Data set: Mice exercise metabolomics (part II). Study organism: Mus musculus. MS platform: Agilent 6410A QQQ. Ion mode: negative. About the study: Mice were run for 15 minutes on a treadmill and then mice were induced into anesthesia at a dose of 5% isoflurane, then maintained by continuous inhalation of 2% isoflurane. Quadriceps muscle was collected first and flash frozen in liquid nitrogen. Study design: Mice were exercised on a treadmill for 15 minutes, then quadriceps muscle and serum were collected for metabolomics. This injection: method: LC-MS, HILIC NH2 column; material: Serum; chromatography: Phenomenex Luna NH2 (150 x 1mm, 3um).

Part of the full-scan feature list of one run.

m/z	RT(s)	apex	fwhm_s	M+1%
339.037	109	8.6e2	5	-
141.019	110	3.0e3	13	-
195.812	110	2.3e3	12	-
134.896	110	2.3e3	5	-
503.276	110	1.7e3	10	-
199.807	110	1.5e3	7	-
635.360	110	1.0e3	16	-
880.020	110	9.1e2	30	-
501.269	110	9.1e2	21	-
210.934	110	8.7e2	4	-
177.042	110	8.6e2	8	-
487.285	111	1.8e3	19	-
404.292	111	1.2e3	30	-
577.336	111	9.8e2	13	-
579.331	111	8.6e2	6	-
433.295	112	1.6e3	13	-
327.021	112	1.6e3	17	-
447.272	112	1.1e3	20	-
388.291	112	1.1e3	6	-
407.265	112	8.2e2	9	-
350.307	113	3.4e3	23	-
410.327	113	2.5e3	22	-
393.276	113	1.9e3	16	-
585.345	113	1.8e3	22	-
771.527	113	1.6e3	6	-
772.532	113	1.6e3	13	-
436.291	113	1.2e3	11	-
403.303	113	9.4e2	6	-
737.534	114	1.1e3	21	-
311.082	114	1.1e3	10	-
449.286	114	1.0e3	21	-
433.289	115	1.3e3	10	-
489.283	115	1.0e3	8	-
365.245	115	9.0e2	14	-
738.525	115	8.7e2	15	-
426.357	116	3.7e3	20	-
762.532	116	3.3e3	9	63
777.547	116	1.3e3	14	-
750.524	116	1.1e3	18	-
581.364	116	1.1e3	8	-
438.285	116	9.4e2	6	-
374.302	117	2.3e3	14	-
774.538	117	2.1e3	14	-
748.521	117	1.6e3	15	-
721.483	117	1.4e3	17	72
786.524	117	1.2e3	9	-
605.490	117	1.1e3	14	-
665.534	117	1.1e3	15	-
718.540	117	1.0e3	15	-
642.557	117	8.6e2	13	-
395.276	117	7.9e2	12	-
411.329	117	7.8e2	7	-
778.558	118	3.5e3	12	52
854.578	118	3.5e3	12	52
599.501	118	3.5e3	15	-
824.566	118	3.2e3	13	50
802.563	118	3.1e3	11	57
876.587	118	2.8e3	6	50
830.585	118	2.6e3	11	46
744.554	118	2.5e3	11	-
776.560	118	2.4e3	11	59
649.504	118	2.3e3	14	49
742.536	118	2.2e3	13	-
771.541	118	2.2e3	9	-
614.525	118	1.9e3	11	-
671.487	118	1.8e3	12	44
657.550	118	1.8e3	10	-
730.558	118	1.7e3	14	-
775.569	118	1.7e3	11	-
773.537	118	1.6e3	12	-
857.587	118	1.6e3	14	82
825.564	118	1.5e3	11	-
658.565	118	1.4e3	13	-
749.506	118	1.4e3	9	-
800.551	118	1.2e3	6	-
550.520	118	1.2e3	15	-
391.259	118	1.0e3	20	-
912.577	118	1.0e3	6	-
914.578	118	1.0e3	8	-
901.528	118	9.4e2	19	-
663.516	118	9.1e2	14	-
825.662	118	8.3e2	8	-
666.582	118	8.1e2	6	-
656.563	119	3.8e3	13	-
704.573	119	3.5e3	10	-
812.538	119	3.1e3	11	52
723.515	119	3.0e3	12	60
798.641	119	2.9e3	10	54
536.506	119	2.4e3	14	38
648.628	119	2.3e3	13	47
670.587	119	1.9e3	17	-
529.461	119	1.8e3	11	-
758.570	119	1.7e3	13	58
373.305	119	1.7e3	16	-
329.247	119	1.7e3	12	-
639.532	119	1.7e3	13	48
586.497	119	1.6e3	12	41
285.223	119	1.6e3	11	-
751.534	119	1.6e3	11	-
692.621	119	1.4e3	15	51
644.593	119	1.4e3	13	-
227.201	119	1.4e3	28	-
749.519	119	1.4e3	9	-
713.541	119	1.4e3	13	50
715.567	119	1.3e3	9	-
280.241	119	1.2e3	12	-
416.299	119	1.2e3	10	-
671.581	119	1.2e3	4	-
711.546	119	1.2e3	10	54
810.540	119	1.2e3	9	-
530.467	119	1.1e3	8	-
859.662	119	1.1e3	9	-
743.550	119	1.1e3	10	-
756.561	119	9.5e2	14	-
578.552	119	9.4e2	13	-
687.598	119	8.9e2	12	-
582.537	119	7.9e2	7	-
834.576	120	3.3e3	13	60
327.232	120	3.3e3	11	32
705.572	120	3.1e3	10	-
832.587	120	3.0e3	7	49
562.521	120	2.9e3	12	57
334.312	120	2.9e3	16	-
694.633	120	2.4e3	17	52
810.677	120	2.3e3	6	47
673.491	120	2.3e3	13	56
638.571	120	2.0e3	11	-
697.497	120	1.9e3	12	72
303.232	120	1.7e3	11	-
463.303	120	1.7e3	20	-
631.494	120	1.7e3	10	41
812.660	120	1.5e3	13	47
620.594	120	1.4e3	14	-
752.482	120	1.4e3	9	-
644.504	120	1.3e3	13	-
634.613	120	1.3e3	12	44
809.630	120	1.2e3	9	-
732.543	120	1.2e3	9	-
149.010	120	1.1e3	24	-
754.557	120	1.1e3	11	-
158.126	120	1.0e3	21	-
618.528	120	9.9e2	16	-
689.528	120	9.2e2	8	-
647.477	120	8.3e2	17	-
586.347	120	8.2e2	14	-
404.297	120	8.1e2	10	-
787.585	120	8.1e2	11	-
645.484	120	7.9e2	14	-
856.575	121	3.0e3	13	-
685.577	121	2.6e3	10	60
253.217	121	2.0e3	18	-
745.555	121	1.4e3	8	-
752.464	121	1.3e3	13	-
224.029	121	1.3e3	16	-
459.324	121	1.0e3	12	-
672.585	121	1.0e3	9	-
351.308	121	9.9e2	17	-
409.234	121	9.8e2	13	-
225.021	121	9.6e2	10	-
908.601	121	9.6e2	10	-
695.471	121	9.5e2	15	-
668.567	121	9.4e2	17	-
667.550	121	9.2e2	8	-
364.357	122	2.3e3	13	31
686.597	122	2.0e3	8	-
308.295	122	1.9e3	15	-
269.034	122	1.8e3	37	-
240.061	122	1.6e3	28	-
371.073	122	1.0e3	16	-
616.512	122	1.0e3	17	-
438.291	122	1.0e3	7	-
427.356	122	8.5e2	12	-
592.565	122	8.4e2	4	-
415.305	123	3.9e3	20	-
256.236	123	3.7e3	16	-
282.253	123	2.5e3	14	-
314.081	123	1.3e3	32	-
263.117	123	1.1e3	28	-
311.078	123	1.1e3	9	-
368.316	123	9.9e2	27	-
352.322	124	2.6e3	24	29
828.559	124	1.5e3	5	-
163.061	124	9.8e2	5	-
129.093	124	9.2e2	12	-
436.287	124	8.4e2	14	-
605.321	124	8.3e2	16	-
268.979	125	7.9e2	18	-
327.025	126	1.1e3	16	-
423.145	126	9.5e2	7	-
431.177	126	8.9e2	20	-
253.039	126	8.9e2	24	-
205.160	126	8.8e2	26	-
365.251	126	8.2e2	9	-
297.049	127	1.3e3	4	34
176.044	127	1.1e3	24	-
211.052	127	9.6e2	5	-
123.012	129	1.1e3	17	-
170.028	129	8.6e2	11	-
279.122	130	1.1e3	17	-
422.146	132	8.2e2	8	-
176.048	132	8.1e2	22	-
195.809	134	1.5e3	4	-
199.808	134	1.1e3	11	-
1033.986	134	1.0e3	11	-
267.110	134	8.7e2	14	-
997.013	135	2.7e3	19	-
423.140	135	1.3e3	6	-
814.532	135	1.1e3	8	-
680.579	135	9.4e2	6	-
705.992	135	8.8e2	52	-
845.571	137	1.6e3	4	-
144.056	137	1.0e3	18	-
287.158	137	8.8e2	11	-
258.076	137	8.3e2	43	-
155.071	137	8.1e2	18	-
421.144	139	2.8e3	38	-
386.819	139	9.4e2	28	-
241.078	140	1.0e3	9	-
124.009	141	1.0e3	20	-
122.044	142	1.2e3	28	-
793.547	143	2.5e3	17	-
115.076	143	2.2e3	26	-
247.040	143	2.1e3	17	-
449.175	143	1.3e3	34	-
231.044	143	8.5e2	16	-
129.091	144	1.5e3	19	-
249.034	144	1.1e3	9	-
144.063	144	1.1e3	12	-
261.059	144	9.5e2	16	-
390.828	144	9.4e2	11	-
263.050	144	9.2e2	5	-
966.999	145	3.7e3	8	24
958.972	145	3.6e3	12	-
982.993	145	3.5e3	8	-
195.810	145	1.7e3	10	-
211.134	145	1.4e3	9	-
199.168	145	1.0e3	19	-
134.895	146	1.5e3	13	-
116.928	146	9.1e2	8	-
199.804	146	9.0e2	12	-
354.853	146	8.8e2	14	-
388.296	146	8.7e2	25	-
143.108	147	2.7e3	27	-
417.324	147	2.0e3	9	-
211.048	147	1.3e3	7	-
388.819	147	1.3e3	26	-
487.378	148	2.4e3	7	-
236.177	148	1.7e3	8	-
855.980	148	1.2e3	13	-
1033.987	148	1.0e3	15	-
437.264	148	9.9e2	9	-
396.350	149	1.4e3	10	-
629.493	149	1.3e3	14	-
679.539	149	1.0e3	12	-
277.123	149	8.6e2	14	-
826.556	150	3.9e3	5	60
822.580	150	3.7e3	5	-
552.320	150	3.4e3	5	32
872.684	150	3.3e3	5	-
878.593	150	3.2e3	5	56
824.555	150	2.7e3	4	62
854.575	150	2.2e3	4	44
853.575	150	2.0e3	5	-
830.586	150	2.0e3	5	-
876.583	150	1.5e3	4	-
560.330	150	1.4e3	5	-
737.534	151	2.6e3	6	-
781.563	151	2.4e3	8	-
584.362	151	2.2e3	5	-
528.297	151	1.4e3	4	-
833.609	151	1.2e3	5	-
861.635	151	1.1e3	5	-
756.558	151	1.1e3	11	64
863.649	152	2.7e3	6	-
689.465	152	1.0e3	4	-
800.555	153	3.4e3	10	-
241.083	153	1.6e3	17	-
277.061	153	1.4e3	29	-
303.231	153	8.4e2	11	-
809.500	154	2.2e3	7	-
356.105	154	1.0e3	9	-
296.082	154	9.1e2	6	-
758.511	155	3.0e3	4	61
732.501	155	2.8e3	7	50
849.507	155	1.4e3	9	-
329.246	155	1.2e3	10	-
332.058	155	9.6e2	9	-
328.234	156	2.0e3	7	-
688.494	157	2.3e3	6	49
712.500	157	2.1e3	8	43
690.507	158	1.4e3	7	47
674.511	158	1.0e3	9	-
558.331	161	8.3e2	20	-
263.049	162	1.3e3	29	-
603.309	162	8.0e2	9	-
845.603	163	1.1e3	7	-
172.958	165	2.4e3	57	-
261.058	165	1.4e3	60	-
585.330	165	1.3e3	9	36
112.052	166	2.8e3	24	-
697.494	166	1.2e3	11	-
498.929	166	9.4e2	6	-
254.094	166	9.4e2	7	-
753.563	167	9.3e2	5	-
744.953	167	9.2e2	52	-
669.459	168	2.6e3	10	34
893.654	168	1.1e3	5	-
654.472	168	8.7e2	5	-
199.802	168	8.6e2	11	-
867.535	169	3.4e3	5	-
799.581	169	1.7e3	8	-
802.581	169	1.1e3	8	-
655.467	169	7.9e2	9	-
489.279	170	3.7e3	10	32
709.560	170	2.8e3	10	61
701.519	170	2.7e3	6	-
735.573	170	2.4e3	8	42
761.572	170	2.2e3	9	-
699.500	170	1.8e3	8	-
807.620	170	1.8e3	5	-
739.566	170	1.5e3	5	-
869.564	170	1.2e3	7	67
800.574	170	1.1e3	9	-
850.550	170	1.0e3	11	-
711.470	170	9.8e2	7	-
227.073	170	9.6e2	13	-
694.956	170	9.0e2	17	-
723.559	171	3.7e3	6	52
818.555	171	3.3e3	14	-
803.592	171	2.4e3	11	-
844.559	171	1.9e3	12	60
752.577	171	1.8e3	8	69
815.576	171	1.7e3	14	-
227.201	171	1.4e3	36	-
814.551	171	1.1e3	17	-
280.984	171	1.0e3	13	-
824.575	171	8.8e2	10	-
330.976	171	8.4e2	11	-
809.602	171	8.1e2	10	-
805.609	172	2.3e3	10	-
235.182	172	1.9e3	47	-
801.585	172	1.7e3	8	-
861.587	172	1.7e3	11	-
823.583	172	1.7e3	10	-
121.034	172	1.5e3	35	-
839.555	172	1.4e3	14	-
806.597	172	1.4e3	12	-
675.497	172	1.3e3	10	-
644.959	172	1.0e3	52	-
197.809	173	1.8e3	30	-
154.948	173	1.7e3	33	-
695.537	173	1.5e3	7	46
813.564	173	1.3e3	11	-
681.529	173	1.3e3	9	-
828.596	173	9.5e2	10	-
667.511	173	8.0e2	11	-
759.541	174	1.2e3	13	-
223.085	174	1.0e3	23	-
744.546	175	1.5e3	6	-
222.101	175	9.5e2	18	-
837.556	175	9.4e2	8	-
528.308	176	1.6e3	9	-
163.062	177	1.5e3	42	-
594.963	177	1.1e3	45	-
254.097	177	1.1e3	29	-
809.575	177	1.0e3	5	-
893.640	177	9.9e2	13	-
598.212	178	1.5e3	9	-
460.285	178	1.2e3	9	40
258.074	178	1.1e3	8	-
388.826	178	7.9e2	12	-
327.233	179	2.6e3	9	34
263.117	179	2.0e3	36	-
538.265	179	1.5e3	10	-
231.045	179	1.2e3	28	-
430.971	179	8.9e2	17	-
480.971	179	7.8e2	31	-
862.609	180	2.0e3	10	-
801.568	180	1.8e3	11	-
544.967	180	1.2e3	44	-
835.592	180	1.2e3	11	-
876.618	180	9.1e2	12	80
797.539	181	3.6e3	11	52
715.497	181	3.1e3	8	54
229.049	181	2.7e3	57	-
886.607	181	2.4e3	8	48
836.546	181	1.4e3	7	-
134.072	181	1.1e3	6	-
209.070	181	9.4e2	44	-
510.236	181	9.0e2	9	-
799.553	182	2.3e3	10	51
287.161	182	2.2e3	30	-
351.223	182	1.5e3	9	-
395.260	182	1.3e3	8	-
241.218	182	1.1e3	63	-
194.076	182	7.9e2	32	-
321.212	183	3.7e3	5	24
141.017	183	1.7e3	85	-
834.573	183	1.3e3	14	-
494.969	183	1.0e3	35	-
